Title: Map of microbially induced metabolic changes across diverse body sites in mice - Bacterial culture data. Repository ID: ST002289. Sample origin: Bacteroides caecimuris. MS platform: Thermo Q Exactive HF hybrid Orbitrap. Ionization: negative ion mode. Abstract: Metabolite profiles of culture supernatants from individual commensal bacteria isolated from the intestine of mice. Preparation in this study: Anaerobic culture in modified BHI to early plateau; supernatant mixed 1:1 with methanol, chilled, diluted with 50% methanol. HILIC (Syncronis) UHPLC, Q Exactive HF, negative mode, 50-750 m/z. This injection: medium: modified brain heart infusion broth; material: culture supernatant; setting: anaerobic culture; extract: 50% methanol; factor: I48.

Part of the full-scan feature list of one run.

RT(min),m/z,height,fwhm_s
4.34,278.980,1.8e4,18
4.35,366.013,1.8e4,6
4.35,329.084,1.7e4,7
4.35,421.207,1.7e4,24
4.35,394.000,1.3e4,8
4.36,496.178,4.5e4,5
4.36,157.871,4.5e4,21
4.36,259.129,3.1e4,7
4.36,409.144,2.9e4,6
4.36,336.080,2.2e4,6
4.36,237.039,2.1e4,5
4.36,136.862,1.6e4,6
4.36,139.003,1.3e4,8
4.37,300.098,6.5e4,5
4.37,146.045,5.6e4,9
4.37,425.239,5.5e4,8
4.37,297.069,5.3e4,7
4.37,170.045,4.1e4,28
4.37,283.067,2.9e4,7
4.37,459.171,2.8e4,4
4.37,329.006,2.4e4,7
4.37,341.095,2.0e4,6
4.37,172.946,1.4e4,44
4.37,265.058,1.3e4,6
4.38,160.061,1.2e5,8
4.38,68.014,4.2e4,7
4.38,372.158,3.4e4,5
4.38,245.946,1.4e4,26
4.38,200.056,1.3e4,6
4.40,298.128,4.4e4,5
4.40,303.064,3.2e4,5
4.41,262.038,5.9e4,5
4.41,444.104,1.9e4,4
4.42,422.122,7.7e4,4
4.42,459.128,7.5e4,5
4.42,277.072,3.9e4,9
4.42,319.944,1.6e4,3
4.42,437.984,1.5e4,4
4.43,407.055,9.6e4,4
4.43,277.049,8.4e4,5
4.43,372.095,8.0e4,5
4.43,299.030,7.6e4,5
4.43,346.976,7.2e4,4
4.43,304.046,6.1e4,5
4.43,193.032,5.7e4,5
4.43,477.138,4.6e4,5
4.43,290.050,4.0e4,4
4.43,168.989,3.5e4,6
4.43,488.172,3.0e4,3
4.43,281.928,2.8e4,5
4.43,277.010,2.7e4,5
4.43,436.101,2.6e4,4
4.43,356.868,2.5e4,7
4.43,193.030,2.4e4,5
4.43,330.968,2.4e4,5
4.43,212.978,2.4e4,6
4.43,275.994,2.4e4,5
4.43,332.960,2.4e4,5
4.43,226.082,2.3e4,8
4.43,274.955,2.1e4,5
4.43,359.944,2.0e4,4
4.43,374.170,2.0e4,5
4.43,438.992,1.9e4,4
4.43,533.226,1.7e4,4
4.43,292.958,1.7e4,5
4.43,335.983,1.6e4,5
4.43,228.009,1.5e4,5
4.43,308.043,1.4e4,5
4.43,310.056,1.3e4,3
4.43,171.029,1.3e4,5
4.43,330.025,1.3e4,4
4.44,519.211,1.2e5,5
4.44,352.873,1.0e5,7
4.44,264.053,8.2e4,7
4.44,249.991,4.3e4,5
4.44,286.955,4.0e4,4
4.44,214.015,3.3e4,6
4.44,255.028,2.6e4,5
4.44,162.982,2.6e4,4
4.44,341.137,2.0e4,4
4.44,380.148,1.8e4,5
4.44,105.001,1.7e4,5
4.45,362.147,5.3e4,6
4.45,190.017,3.9e4,7
4.46,190.071,1.6e4,8
4.48,434.158,1.0e5,4
4.48,411.187,4.7e4,6
4.48,568.296,2.5e4,4
4.48,389.166,2.3e4,5
4.48,249.054,1.6e4,6
4.49,249.807,3.8e4,7
4.49,277.095,2.9e4,4
4.49,483.244,2.4e4,3
4.49,437.239,2.3e4,12
4.50,409.244,1.2e5,9
4.50,322.103,3.2e4,5
4.50,108.935,1.9e4,31
4.50,361.114,1.6e4,5
4.50,113.988,1.3e4,27
4.51,157.872,9.4e4,10
4.51,144.030,7.8e4,5
4.51,199.108,3.8e4,7
4.51,366.129,1.3e4,6
4.52,185.949,4.8e4,12
4.52,238.128,3.0e4,15
4.52,159.869,2.6e4,11
4.52,102.956,2.4e4,27
4.52,136.862,1.4e4,14
4.52,250.071,1.3e4,4
4.54,84.990,7.1e4,13
4.54,114.934,3.6e4,107
4.54,374.129,2.3e4,29
4.54,243.819,1.4e4,7
4.55,214.082,1.2e5,8
4.55,132.867,7.0e4,14
4.55,249.807,4.2e4,5
4.55,244.849,3.9e4,11
4.55,222.810,3.7e4,11
4.55,339.198,3.6e4,12
4.55,246.846,3.2e4,11
4.55,146.982,2.7e4,27
4.55,144.959,2.6e4,28
4.55,241.822,2.3e4,6
4.55,267.856,1.9e4,7
4.55,443.190,1.6e4,10
4.55,144.943,1.5e4,25
4.55,258.915,1.3e4,23
4.55,269.853,1.3e4,6
4.56,157.036,4.4e4,4
4.56,89.008,3.8e4,11
4.56,180.899,1.6e4,22
4.56,416.166,1.5e4,6
4.56,245.113,1.4e4,7
4.57,188.932,1.7e4,27
4.59,173.056,9.2e4,7
4.59,202.035,6.2e4,6
4.59,113.035,5.1e4,7
4.59,143.046,2.1e4,6
4.60,325.183,6.3e4,13
4.60,197.129,4.3e4,4
4.60,434.158,3.5e4,5
4.60,421.181,2.5e4,5
4.60,369.030,1.7e4,5
4.60,357.129,1.4e4,5
4.61,160.061,1.1e5,9
4.61,341.043,8.0e4,4
4.61,326.095,7.1e4,5
4.61,348.116,6.1e4,5
4.61,353.131,4.5e4,4
4.61,331.150,4.3e4,4
4.61,401.959,4.3e4,4
4.61,403.956,4.2e4,4
4.61,387.048,4.0e4,4
4.61,242.115,3.9e4,4
4.61,505.226,3.1e4,4
4.61,299.077,2.8e4,5
4.61,396.061,2.5e4,4
4.61,526.224,2.4e4,6
4.61,261.087,2.3e4,5
4.61,325.079,2.0e4,4
4.61,263.100,1.9e4,4
4.61,300.101,1.6e4,4
4.62,201.957,1.0e5,24
4.62,328.186,9.4e4,5
4.62,201.801,7.8e4,10
4.62,311.167,6.0e4,11
4.62,151.060,3.1e4,13
4.62,115.020,3.0e4,33
4.62,255.821,2.6e4,9
4.62,324.155,1.4e4,18
4.63,110.958,9.3e4,7
4.63,102.948,4.9e4,29
4.63,101.980,3.2e4,6
4.63,174.001,3.0e4,4
4.63,249.807,3.0e4,4
4.63,257.818,3.0e4,8
4.63,207.918,2.2e4,5
4.63,362.874,2.2e4,55
4.63,129.975,2.2e4,9
4.63,157.967,2.2e4,13
4.63,213.888,1.8e4,11
4.63,398.090,1.3e4,12
4.64,193.815,3.9e4,10
4.64,134.864,3.8e4,14
4.64,262.038,2.8e4,5
4.64,134.865,2.7e4,12
4.64,222.829,2.6e4,8
4.64,387.139,2.2e4,5
4.64,208.855,1.4e4,3
4.65,128.061,4.7e4,3
4.65,392.142,4.4e4,3
4.65,285.144,2.4e4,6
4.65,162.838,2.2e4,12
4.66,277.139,2.5e4,6
4.66,316.150,1.5e4,4
4.66,215.103,1.3e4,6
4.67,245.059,4.7e4,6
4.67,242.012,4.5e4,4
4.67,388.186,4.5e4,4
4.67,252.086,3.5e4,5
4.67,129.019,3.5e4,6
4.67,321.173,2.8e4,5
4.67,244.045,2.8e4,12
4.67,374.101,2.1e4,4
4.67,297.151,1.8e4,8
4.67,290.113,1.6e4,4
4.67,517.228,1.5e4,2
4.67,173.025,1.4e4,13
4.67,214.054,1.3e4,8
4.68,406.127,9.6e4,2
4.68,360.176,8.3e4,7
4.68,186.045,4.2e4,14
4.68,228.986,3.5e4,14
4.68,294.129,2.9e4,9
4.68,121.029,2.8e4,12
4.68,700.378,2.5e4,4
4.68,501.200,2.4e4,4
4.68,188.941,1.7e4,13
4.68,412.052,1.6e4,4
4.68,407.165,1.5e4,6
4.68,249.084,1.3e4,3
4.69,395.130,3.5e4,10
4.69,189.040,3.4e4,4
4.69,182.093,2.9e4,6
4.69,124.987,1.6e4,9
4.69,419.155,1.5e4,4
4.69,443.176,1.4e4,6
4.69,128.616,1.3e4,9
4.69,127.457,1.3e4,6
4.69,218.066,1.3e4,4
4.70,312.080,1.3e5,5
4.70,165.018,1.2e5,8
4.70,263.079,1.1e5,5
4.70,318.736,9.8e4,6
4.70,232.931,7.7e4,10
4.70,477.194,7.0e4,3
4.70,228.100,6.7e4,5
4.70,277.072,4.5e4,7
4.70,394.100,4.3e4,5
4.70,226.801,4.1e4,7
4.70,287.123,3.4e4,6
4.70,201.039,3.4e4,5
4.70,357.142,3.3e4,4
4.70,229.936,3.1e4,12
4.70,456.069,3.0e4,4
4.70,459.244,2.7e4,4
4.70,329.041,2.3e4,5
4.70,189.057,2.3e4,10
4.70,328.054,1.9e4,5
4.70,317.134,1.8e4,5
4.70,139.006,1.8e4,6
4.70,368.030,1.7e4,4
4.70,321.075,1.5e4,7
4.70,155.865,1.5e4,6
4.70,343.124,1.4e4,6
4.70,286.880,1.3e4,6
4.70,414.035,1.3e4,4
4.71,327.027,1.2e5,6
4.71,355.014,8.3e4,5
4.71,420.143,7.1e4,5
4.71,382.046,6.8e4,6
4.71,100.040,6.3e4,5
4.71,191.030,4.9e4,10
4.71,295.090,4.8e4,6
4.71,512.208,4.7e4,5
4.71,228.959,4.7e4,8
4.71,539.106,4.4e4,5
4.71,245.061,4.3e4,7
4.71,699.375,4.2e4,5
4.71,246.933,3.7e4,7
4.71,96.960,3.1e4,13
4.71,227.936,2.6e4,4
4.71,412.020,2.5e4,6
4.71,307.059,2.4e4,5
4.71,442.038,2.3e4,8
4.71,441.041,2.3e4,7
4.71,511.088,2.2e4,5
4.71,328.983,2.1e4,5
4.71,345.126,2.0e4,7
4.71,529.150,1.9e4,4
4.71,127.655,1.9e4,10
4.71,538.135,1.9e4,4
4.71,166.008,1.8e4,10
4.71,554.129,1.8e4,4
4.71,127.637,1.8e4,7
4.71,210.957,1.8e4,10
4.71,328.027,1.7e4,5
4.71,127.685,1.6e4,9
4.71,128.386,1.5e4,7
4.71,98.949,1.3e4,7
4.71,82.954,1.3e4,5
4.71,82.029,1.3e4,11
4.72,357.001,1.1e5,10
4.72,293.141,4.6e4,4
4.72,600.307,3.1e4,5
4.72,246.087,2.8e4,4
4.72,317.116,2.7e4,5
4.72,334.101,2.2e4,7
4.72,156.030,2.1e4,7
4.72,225.965,1.9e4,7
4.72,269.962,1.6e4,11
4.72,361.179,1.4e4,8
4.72,185.092,1.4e4,8
4.72,203.082,1.3e4,4
4.72,130.050,1.3e4,21
4.73,375.129,3.6e4,4
4.73,127.648,3.3e4,7
4.73,128.423,3.1e4,6
4.73,265.110,2.9e4,3
4.73,124.991,2.4e4,4
4.73,505.192,2.1e4,3
4.73,332.960,1.7e4,4
4.73,128.434,1.6e4,9
4.73,318.998,1.6e4,7
4.74,213.123,9.9e4,12
4.74,128.047,5.9e4,6
4.74,128.044,5.5e4,9
4.74,128.025,5.3e4,4
4.74,164.011,5.0e4,12
4.74,128.042,4.4e4,9
4.74,249.054,3.3e4,5
4.74,346.972,2.6e4,11
4.74,283.978,2.3e4,9
4.74,355.994,2.0e4,9
4.74,128.416,1.9e4,9
4.74,214.015,1.8e4,14
4.74,340.077,1.7e4,3
4.74,351.999,1.5e4,10
4.74,182.009,1.4e4,7
4.74,280.983,1.3e4,10
4.75,430.082,4.5e4,9
4.75,260.113,3.9e4,9
4.75,373.991,3.6e4,11
4.75,372.158,3.1e4,2
4.75,423.223,3.1e4,6
4.75,224.078,3.0e4,6
4.75,174.040,2.8e4,10
4.75,266.983,2.6e4,9
4.75,227.066,2.5e4,5
4.75,606.319,2.0e4,3
4.75,358.004,1.8e4,10
4.75,199.108,1.7e4,8
4.75,442.171,1.6e4,2
4.75,269.939,1.6e4,6
4.75,258.074,1.4e4,6
4.75,428.106,1.3e4,4
4.75,414.140,1.3e4,11
4.76,261.958,8.4e4,5
4.76,374.170,5.8e4,4
4.76,128.023,4.5e4,4
4.76,170.023,4.0e4,5
4.76,422.170,4.0e4,4
4.76,180.052,3.7e4,6
4.76,219.062,3.7e4,6
4.76,85.999,3.5e4,10
4.76,312.996,3.0e4,11
4.76,503.213,2.9e4,4
4.76,233.971,2.5e4,5
4.76,267.952,2.3e4,14
4.76,411.223,2.2e4,13
4.76,116.007,2.1e4,9
4.76,437.166,1.5e4,4
4.76,455.249,1.4e4,6
4.77,128.061,3.2e4,6
4.77,107.036,2.5e4,6
4.77,88.988,1.9e4,20
4.77,124.954,1.3e4,13
4.77,551.212,1.3e4,3
4.77,172.020,1.3e4,4
4.79,372.158,5.2e4,3
4.79,128.062,4.9e4,5
4.79,310.996,4.2e4,10
4.79,61.979,2.9e4,8
4.79,129.019,2.1e4,4
4.79,435.153,2.0e4,4
4.79,245.113,1.9e4,4
4.79,252.070,1.9e4,4
4.79,359.144,1.3e4,6
4.80,425.239,9.4e4,6
4.80,185.993,8.1e4,19
4.80,273.964,7.8e4,18
4.80,235.032,7.1e4,15
4.80,134.075,6.6e4,6
4.80,211.996,4.6e4,18
4.80,190.071,4.1e4,6
4.80,229.959,3.2e4,16
4.80,245.061,2.9e4,3
4.80,187.990,2.9e4,16
4.80,165.990,2.8e4,11
4.80,290.954,2.6e4,10
4.80,295.946,2.5e4,19
4.80,347.046,2.4e4,7
4.80,312.975,2.1e4,10
4.80,63.992,1.8e4,6
4.80,400.159,1.6e4,2
4.80,217.930,1.6e4,17
4.80,333.998,1.5e4,12
4.80,137.022,1.3e4,9
4.81,256.118,6.9e4,11
4.81,146.923,3.0e4,3
